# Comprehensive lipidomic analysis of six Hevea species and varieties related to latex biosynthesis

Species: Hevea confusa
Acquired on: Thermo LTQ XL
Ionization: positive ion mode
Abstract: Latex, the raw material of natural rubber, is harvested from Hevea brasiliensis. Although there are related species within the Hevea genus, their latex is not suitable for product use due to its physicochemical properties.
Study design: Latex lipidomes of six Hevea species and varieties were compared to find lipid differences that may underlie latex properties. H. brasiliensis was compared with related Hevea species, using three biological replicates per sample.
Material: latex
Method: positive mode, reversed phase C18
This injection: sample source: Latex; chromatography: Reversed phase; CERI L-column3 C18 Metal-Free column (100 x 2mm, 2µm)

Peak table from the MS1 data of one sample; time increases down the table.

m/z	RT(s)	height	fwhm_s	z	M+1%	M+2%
997.8	1357	7.0e3	25	-	-	-
884.3	1357	6.4e3	206	-	-	-
947.7	1357	5.7e3	20	-	-	-
503.1	1361	6.1e3	202	-	-	-
349.2	1365	3.9e3	127	-	-	-
927.2	1369	4.6e3	33	1	67	-
1255.8	1373	7.7e3	16	-	-	-
687.2	1373	4.4e3	102	-	-	-
754.6	1377	7.5e3	16	-	-	-
1443.4	1377	6.5e3	16	-	-	-
369.1	1377	3.8e3	25	-	-	-
1260.6	1377	3.2e3	90	-	-	-
577.1	1381	7.7e3	20	-	-	-
295.1	1381	6.7e3	16	-	-	-
595.2	1381	6.4e3	198	1	47	-
225.0	1381	4.5e3	41	-	-	-
357.1	1381	3.1e3	20	-	-	-
532.4	1385	3.9e3	53	-	-	-
814.2	1385	2.8e3	16	-	-	-
905.7	1389	5.6e3	16	-	-	-
597.4	1389	3.5e3	53	-	-	-
1004.3	1393	7.8e3	154	-	-	-
497.2	1393	7.6e3	29	-	-	-
762.3	1393	6.1e3	127	-	-	-
1252.9	1417	4.9e3	35	-	-	-
928.2	1425	5.8e3	93	-	-	-
223.0	1429	6.7e3	16	-	-	-
359.0	1429	4.5e3	40	-	-	-
808.2	1433	6.3e3	24	-	-	-
783.5	1433	3.9e3	24	-	-	-
922.7	1437	5.6e3	20	-	-	-
790.3	1437	5.3e3	41	-	-	-
1005.3	1449	3.6e3	25	-	-	-
498.2	1449	3.0e3	73	-	-	-
401.1	1457	6.0e3	137	-	-	-
851.7	1457	5.2e3	20	-	-	-
221.1	1465	8.0e3	20	-	-	-
789.2	1469	5.2e3	81	-	-	-
349.2	1469	4.6e3	41	-	-	-
874.7	1473	7.1e3	37	-	-	-
503.1	1473	5.8e3	97	-	-	-
297.1	1473	4.5e3	61	-	-	-
700.6	1473	2.7e3	45	-	-	-
203.2	1477	6.5e3	20	-	-	-
273.2	1477	3.6e3	16	-	-	-
231.1	1477	2.7e3	32	-	-	-
603.5	1481	5.7e3	16	-	-	-
1080.3	1481	5.2e3	93	-	-	-
605.5	1481	4.7e3	16	-	-	-
993.4	1481	3.9e3	81	-	-	-
1018.9	1486	6.9e3	45	-	-	-
327.3	1486	4.6e3	37	-	-	-
949.7	1490	3.4e3	20	-	-	-
765.6	1494	7.3e3	28	-	-	-
532.4	1494	4.0e3	81	-	-	-
209.1	1494	3.8e3	69	-	-	-
431.1	1498	5.7e3	16	-	-	-
504.1	1498	5.7e3	16	-	-	-
597.3	1498	3.0e3	24	-	-	-
415.1	1502	7.5e3	85	-	-	-
1244.4	1502	5.9e3	16	-	-	-
577.1	1502	5.5e3	16	-	-	-
445.1	1502	5.0e3	97	-	-	-
1260.6	1502	4.0e3	29	-	-	-
905.2	1502	3.4e3	33	-	-	-
885.3	1502	2.8e3	20	-	-	-
341.1	1506	7.9e3	85	-	-	-
683.6	1506	6.6e3	101	-	-	-
790.4	1506	5.2e3	65	-	-	-
829.2	1506	3.9e3	20	-	-	-
1025.3	1506	3.6e3	37	-	-	-
737.2	1506	3.4e3	45	-	-	-
1084.8	1510	6.6e3	16	-	-	-
687.2	1510	4.9e3	65	-	-	-
231.1	1518	4.9e3	40	-	-	-
331.2	1522	7.7e3	117	-	-	-
359.0	1522	7.6e3	109	-	-	-
1316.4	1530	6.2e3	16	-	-	-
349.2	1530	6.2e3	68	-	-	-
503.1	1534	6.2e3	40	-	-	-
762.3	1538	8.1e3	129	1	55	-
700.6	1542	8.1e3	36	-	-	-
864.7	1542	6.5e3	16	-	-	-
794.7	1546	5.3e3	28	-	-	-
885.3	1546	4.3e3	28	-	-	-
1132.0	1554	5.8e3	16	-	-	-
975.3	1554	4.7e3	32	-	-	-
281.1	1554	4.6e3	16	-	-	-
793.2	1562	5.7e3	32	-	-	-
209.1	1578	6.3e3	31	-	-	-
921.8	1582	6.9e3	40	-	-	-
1146.6	1582	6.9e3	76	-	-	-
532.4	1593	5.2e3	28	-	-	-
756.7	1597	6.0e3	20	-	-	-
415.3	1601	7.5e3	24	-	-	-
629.5	1601	6.8e3	32	-	-	-
790.4	1605	5.9e3	20	-	-	-
647.5	1605	5.5e3	20	-	-	-
219.2	1617	6.4e3	49	-	-	-
209.1	1621	6.3e3	177	-	-	-
849.7	1625	6.9e3	24	-	-	-
1051.9	1625	6.4e3	20	-	-	-
793.2	1625	6.4e3	93	-	-	-
1507.5	1629	6.8e3	28	-	-	-
503.1	1634	5.6e3	89	-	-	-
349.2	1638	7.5e3	73	-	-	-
687.2	1638	6.7e3	252	-	-	-
1260.6	1642	5.1e3	48	-	-	-
888.8	1650	5.0e3	36	-	-	-
519.1	1650	4.9e3	20	-	-	-
249.1	1654	6.6e3	121	-	-	-
890.8	1662	6.1e3	32	-	-	-
763.3	1666	6.4e3	153	-	-	-
647.4	1666	6.3e3	65	-	-	-
445.1	1666	5.9e3	77	-	-	-
225.1	1670	3.6e3	36	-	-	-
221.1	1674	6.5e3	101	-	-	-
359.0	1678	6.7e3	206	-	-	-
597.3	1678	5.4e3	56	-	-	-
1025.3	1678	4.9e3	52	-	-	-
1031.5	1678	4.1e3	48	-	-	-
281.1	1682	7.0e3	36	-	-	-
498.2	1682	3.9e3	44	-	-	-
415.0	1686	7.0e3	129	-	-	-
431.3	1690	5.1e3	52	-	-	-
579.5	1694	7.7e3	16	-	-	-
532.4	1694	5.7e3	20	-	-	-
699.6	1694	5.4e3	93	-	-	-
283.4	1694	2.6e3	20	-	-	-
415.1	1698	6.5e3	133	-	-	-
892.8	1698	3.5e3	36	-	-	-
519.1	1702	5.1e3	48	-	-	-
297.1	1702	5.0e3	105	-	-	-
331.2	1706	7.7e3	85	-	-	-
1048.3	1706	5.3e3	72	-	-	-
809.2	1706	4.5e3	93	-	-	-
1495.2	1706	4.4e3	40	-	-	-
894.8	1706	4.1e3	32	-	-	-
468.8	1706	3.2e3	28	-	-	-
327.3	1710	7.0e3	285	-	-	-
783.4	1710	4.8e3	137	-	-	-
429.1	1714	8.0e3	20	-	-	-
894.8	1718	6.6e3	28	-	-	-
746.3	1722	5.1e3	149	-	-	-
1006.3	1722	4.3e3	36	-	-	-
249.1	1726	6.8e3	24	-	-	-
664.5	1730	6.6e3	125	-	-	-
401.1	1730	6.4e3	242	-	-	-
532.3	1730	4.9e3	48	-	-	-
295.1	1734	5.5e3	68	-	-	-
1096.3	1738	6.1e3	72	-	-	-
1507.5	1742	7.9e3	24	-	-	-
1470.4	1742	7.5e3	44	-	-	-
596.2	1742	6.5e3	113	-	-	-
1260.5	1742	5.4e3	28	-	-	-
249.1	1746	5.1e3	24	-	-	-
1101.0	1750	6.9e3	24	-	-	-
962.9	1750	5.7e3	20	-	-	-
597.3	1750	5.2e3	20	-	-	-
1031.5	1750	4.3e3	16	-	-	-
1095.3	1754	6.7e3	109	-	-	-
1395.4	1754	5.7e3	20	-	-	-
219.2	1758	5.8e3	138	-	-	-
789.2	1762	7.8e3	218	-	-	-
793.2	1762	7.3e3	121	-	-	-
1260.6	1762	5.5e3	108	-	-	-
1461.3	1766	6.8e3	20	-	-	-
964.9	1766	6.0e3	44	-	-	-
519.1	1766	5.9e3	48	-	-	-
867.3	1766	4.1e3	76	-	-	-
1081.3	1771	6.9e3	117	-	-	-
249.1	1779	7.4e3	52	-	-	-
341.1	1783	7.4e3	57	-	-	-
487.3	1787	7.1e3	121	-	-	-
1146.6	1787	4.8e3	144	-	-	-
415.1	1787	4.3e3	92	-	-	-
503.2	1791	6.8e3	164	-	-	-
1096.3	1791	4.7e3	57	-	-	-
223.1	1795	7.9e3	20	-	-	-
209.1	1795	6.2e3	92	-	-	-
1237.1	1795	5.5e3	20	-	-	-
1247.1	1803	7.9e3	24	1	44	-
647.5	1803	6.1e3	69	-	-	-
597.3	1803	4.3e3	77	-	-	-
763.4	1815	5.2e3	64	-	-	-
431.3	1815	4.7e3	69	-	-	-
1095.3	1819	4.1e3	41	-	-	-
498.2	1819	4.0e3	33	-	-	-
519.1	1823	5.1e3	49	-	-	-
699.6	1823	5.0e3	32	-	-	-
929.3	1823	4.4e3	32	-	-	-
783.4	1823	4.2e3	36	-	-	-
532.4	1827	4.8e3	68	-	-	-
790.4	1831	6.4e3	20	-	-	-
249.1	1831	5.2e3	46	-	-	-
1012.5	1831	3.0e3	28	-	-	-
596.2	1835	3.4e3	16	-	-	-
487.3	1835	3.3e3	16	-	-	-
223.1	1839	7.1e3	52	-	-	-
341.1	1839	6.9e3	45	-	-	-
